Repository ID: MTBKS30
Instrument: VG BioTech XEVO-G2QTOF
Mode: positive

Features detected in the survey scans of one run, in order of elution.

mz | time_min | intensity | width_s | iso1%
240.159 | 12.58 | 5.8e2 | 15 | -
202.186 | 12.58 | 1.8e2 | 8 | -
558.112 | 12.58 | 1.3e2 | 12 | -
236.143 | 12.59 | 3.7e2 | 7 | -
89.506 | 12.59 | 3.2e2 | 11 | -
182.191 | 12.59 | 3.1e2 | 7 | -
198.152 | 12.59 | 2.9e2 | 6 | -
200.164 | 12.59 | 2.8e2 | 18 | -
235.183 | 12.59 | 2.1e2 | 11 | -
917.686 | 12.59 | 1.5e2 | 10 | -
347.176 | 12.59 | 1.2e2 | 5 | -
369.202 | 12.59 | 1.2e2 | 11 | -
254.151 | 12.60 | 3.0e2 | 12 | -
141.958 | 12.63 | 5.2e2 | 20 | -
111.093 | 12.63 | 2.6e2 | 7 | -
917.704 | 12.63 | 1.9e2 | 5 | 53
425.150 | 12.63 | 1.2e2 | 9 | -
184.133 | 12.64 | 5.7e2 | 7 | -
234.962 | 12.64 | 2.9e2 | 5 | -
143.128 | 12.64 | 2.6e2 | 7 | -
153.141 | 12.65 | 4.2e2 | 3 | -
202.180 | 12.65 | 3.8e2 | 11 | -
337.207 | 12.65 | 1.4e2 | 10 | -
290.142 | 12.65 | 1.2e2 | 15 | -
289.142 | 12.67 | 5.6e2 | 8 | -
254.154 | 12.67 | 2.8e2 | 11 | -
429.002 | 12.67 | 1.4e2 | 10 | -
140.104 | 12.67 | 1.3e2 | 8 | -
333.165 | 12.67 | 1.2e2 | 6 | -
399.186 | 12.67 | 1.1e2 | 7 | -
226.181 | 12.68 | 5.4e2 | 5 | -
381.164 | 12.68 | 2.1e2 | 5 | -
183.989 | 12.68 | 1.8e2 | 13 | -
136.019 | 12.68 | 1.1e2 | 5 | -
236.963 | 12.69 | 3.9e2 | 9 | -
198.148 | 12.69 | 2.3e2 | 10 | -
171.151 | 12.69 | 2.0e2 | 6 | -
170.096 | 12.69 | 1.8e2 | 7 | -
279.092 | 12.69 | 1.6e2 | 5 | -
383.180 | 12.69 | 1.2e2 | 6 | -
143.125 | 12.70 | 5.4e2 | 7 | -
331.153 | 12.70 | 1.3e2 | 4 | -
171.149 | 12.71 | 3.3e2 | 38 | -
207.160 | 12.71 | 2.2e2 | 8 | -
70.065 | 12.71 | 1.4e2 | 8 | -
565.151 | 12.71 | 1.4e2 | 15 | -
349.175 | 12.72 | 3.7e2 | 5 | -
431.010 | 12.72 | 1.4e2 | 4 | -
363.148 | 12.72 | 1.4e2 | 11 | -
338.336 | 12.72 | 1.4e2 | 8 | -
246.115 | 12.72 | 1.3e2 | 8 | -
381.179 | 12.72 | 1.2e2 | 5 | -
233.079 | 12.76 | 2.1e2 | 12 | -
391.288 | 12.76 | 1.7e2 | 6 | -
365.150 | 12.76 | 1.6e2 | 6 | -
353.085 | 12.79 | 6.0e2 | 5 | -
188.978 | 12.79 | 5.9e2 | 4 | -
382.924 | 12.79 | 3.0e2 | 3 | -
121.064 | 12.79 | 1.4e2 | 15 | -
158.985 | 12.80 | 6.1e2 | 5 | -
109.520 | 12.80 | 5.7e2 | 3 | -
113.101 | 12.80 | 5.6e2 | 7 | -
114.017 | 12.80 | 5.3e2 | 4 | -
224.987 | 12.80 | 4.4e2 | 4 | -
132.530 | 12.80 | 4.3e2 | 8 | -
284.908 | 12.80 | 4.1e2 | 8 | -
143.981 | 12.80 | 4.0e2 | 4 | -
91.008 | 12.80 | 3.5e2 | 3 | -
153.959 | 12.80 | 3.0e2 | 5 | -
145.949 | 12.80 | 2.9e2 | 5 | -
144.987 | 12.80 | 2.2e2 | 4 | -
291.975 | 12.80 | 1.8e2 | 4 | -
100.509 | 12.80 | 1.6e2 | 4 | -
154.966 | 12.82 | 4.7e2 | 5 | -
102.033 | 12.82 | 3.9e2 | 3 | -
449.108 | 12.82 | 3.0e2 | 9 | -
172.989 | 12.82 | 1.3e2 | 3 | -
81.519 | 12.82 | 1.2e2 | 4 | -
258.914 | 12.83 | 2.4e2 | 3 | -
178.990 | 12.84 | 3.8e2 | 7 | -
117.959 | 12.84 | 1.8e2 | 4 | -
199.987 | 12.84 | 1.4e2 | 5 | -
178.986 | 12.85 | 2.6e2 | 4 | -
160.982 | 12.85 | 2.4e2 | 6 | -
191.478 | 12.85 | 1.4e2 | 5 | -
747.141 | 12.85 | 1.3e2 | 4 | -
143.037 | 12.86 | 3.2e2 | 5 | -
204.960 | 12.86 | 1.2e2 | 4 | -
149.987 | 12.87 | 5.2e2 | 4 | -
108.961 | 12.87 | 1.6e2 | 5 | -
168.999 | 12.87 | 1.2e2 | 6 | -
130.007 | 12.89 | 5.7e2 | 12 | -
167.998 | 12.89 | 5.5e2 | 6 | -
172.955 | 12.90 | 4.3e2 | 3 | -
102.013 | 12.90 | 3.1e2 | 5 | -
199.033 | 12.90 | 1.9e2 | 4 | -
202.953 | 12.90 | 1.8e2 | 4 | -
286.913 | 12.90 | 1.5e2 | 8 | -
124.956 | 12.90 | 1.3e2 | 4 | -
181.977 | 12.90 | 1.6e2 | 5 | -
258.913 | 12.91 | 2.4e2 | 2 | -
160.986 | 12.91 | 2.3e2 | 3 | -
257.921 | 12.91 | 2.0e2 | 2 | -
166.985 | 12.91 | 1.7e2 | 5 | -
341.814 | 12.91 | 1.6e2 | 3 | -
238.947 | 12.91 | 1.1e2 | 2 | -
284.911 | 12.91 | 4.4e2 | 4 | -
199.975 | 12.91 | 2.2e2 | 1 | -
256.907 | 12.91 | 2.0e2 | 4 | -
353.839 | 12.91 | 1.8e2 | 2 | -
229.933 | 12.91 | 1.7e2 | 5 | -
356.844 | 12.92 | 2.6e2 | 1 | -
254.919 | 12.92 | 4.1e2 | 2 | -
249.914 | 12.92 | 3.1e2 | 2 | -
243.885 | 12.92 | 3.0e2 | 2 | -
160.983 | 12.92 | 3.0e2 | 2 | -
258.880 | 12.92 | 2.1e2 | 2 | -
141.982 | 12.92 | 1.6e2 | 2 | -
190.961 | 12.92 | 1.5e2 | 2 | -
256.916 | 12.93 | 3.9e2 | 1 | -
147.930 | 12.93 | 2.0e2 | 2 | -
125.964 | 12.93 | 1.9e2 | 7 | -
161.979 | 12.93 | 1.6e2 | 5 | -
313.810 | 12.93 | 1.5e2 | 2 | -
183.962 | 12.93 | 1.3e2 | 1 | -
354.834 | 12.93 | 2.6e2 | 2 | -
253.909 | 12.93 | 2.5e2 | 3 | -
90.509 | 12.93 | 2.3e2 | 2 | -
243.880 | 12.93 | 1.7e2 | 3 | -
280.916 | 12.93 | 1.6e2 | 4 | -
165.982 | 12.93 | 5.7e2 | 4 | -
111.520 | 12.94 | 4.2e2 | 1 | -
90.505 | 12.94 | 4.1e2 | 7 | -
156.990 | 12.94 | 2.9e2 | 10 | -
91.505 | 12.94 | 2.0e2 | 1 | -
144.982 | 12.95 | 4.9e2 | 5 | -
143.040 | 12.95 | 3.5e2 | 14 | -
242.884 | 12.95 | 2.4e2 | 3 | -
274.859 | 12.95 | 2.0e2 | 2 | -
102.015 | 12.95 | 4.0e2 | 2 | -
256.915 | 12.95 | 2.6e2 | 2 | -
190.955 | 12.95 | 1.2e2 | 6 | -
181.988 | 12.96 | 1.4e2 | 4 | -
180.985 | 12.96 | 1.4e2 | 4 | -
242.984 | 12.97 | 3.3e2 | 4 | -
186.980 | 12.97 | 2.5e2 | 12 | -
115.964 | 12.97 | 1.8e2 | 2 | -
137.986 | 12.98 | 2.5e2 | 5 | -
158.988 | 12.98 | 1.7e2 | 8 | -
201.952 | 12.98 | 1.3e2 | 9 | -
113.015 | 12.98 | 1.2e2 | 9 | -
172.957 | 12.99 | 2.6e2 | 9 | -
140.951 | 13.00 | 2.6e2 | 6 | -
127.970 | 13.01 | 1.4e2 | 5 | -
169.976 | 13.04 | 6.0e2 | 17 | -
202.951 | 13.04 | 4.3e2 | 13 | -
109.022 | 13.04 | 2.8e2 | 6 | -
242.981 | 13.04 | 2.5e2 | 6 | -
242.879 | 13.04 | 1.7e2 | 5 | -
110.520 | 13.06 | 5.2e2 | 9 | -
169.961 | 13.06 | 3.0e2 | 6 | 37
147.967 | 13.06 | 1.9e2 | 6 | -
234.948 | 13.07 | 2.7e2 | 5 | -
159.961 | 13.07 | 1.6e2 | 8 | -
111.965 | 13.07 | 1.2e2 | 12 | -
182.963 | 13.08 | 4.1e2 | 7 | -
195.991 | 13.08 | 3.7e2 | 7 | -
96.959 | 13.08 | 2.8e2 | 6 | -
180.989 | 13.08 | 1.8e2 | 9 | -
147.927 | 13.08 | 1.4e2 | 13 | -
185.964 | 13.08 | 1.4e2 | 8 | -
98.511 | 13.09 | 3.8e2 | 10 | -
141.980 | 13.10 | 2.1e2 | 14 | -
184.960 | 13.10 | 1.9e2 | 6 | -
137.964 | 13.10 | 1.6e2 | 4 | -
170.979 | 13.10 | 1.3e2 | 6 | -
138.481 | 13.10 | 1.1e2 | 6 | -
184.984 | 13.11 | 5.9e2 | 4 | -
195.994 | 13.11 | 4.3e2 | 8 | 19
154.966 | 13.11 | 4.3e2 | 24 | -
156.965 | 13.11 | 4.1e2 | 27 | -
114.962 | 13.12 | 1.5e2 | 8 | -
115.965 | 13.12 | 1.5e2 | 6 | -
183.973 | 13.12 | 1.3e2 | 7 | -
199.986 | 13.13 | 4.4e2 | 22 | -
125.963 | 13.13 | 2.2e2 | 9 | -
154.962 | 13.13 | 1.9e2 | 6 | -
144.979 | 13.13 | 1.9e2 | 6 | -
169.964 | 13.14 | 2.8e2 | 5 | -
183.989 | 13.14 | 2.7e2 | 14 | -
111.984 | 13.14 | 2.0e2 | 11 | -
193.932 | 13.14 | 1.6e2 | 9 | -
143.951 | 13.14 | 1.1e2 | 9 | -
142.962 | 13.17 | 3.5e2 | 12 | -
97.968 | 13.17 | 2.8e2 | 13 | -
186.989 | 13.17 | 1.5e2 | 4 | -
96.960 | 13.18 | 3.4e2 | 15 | -
187.961 | 13.20 | 1.4e2 | 7 | -
114.971 | 13.20 | 1.4e2 | 7 | -
178.986 | 13.20 | 1.2e2 | 6 | -
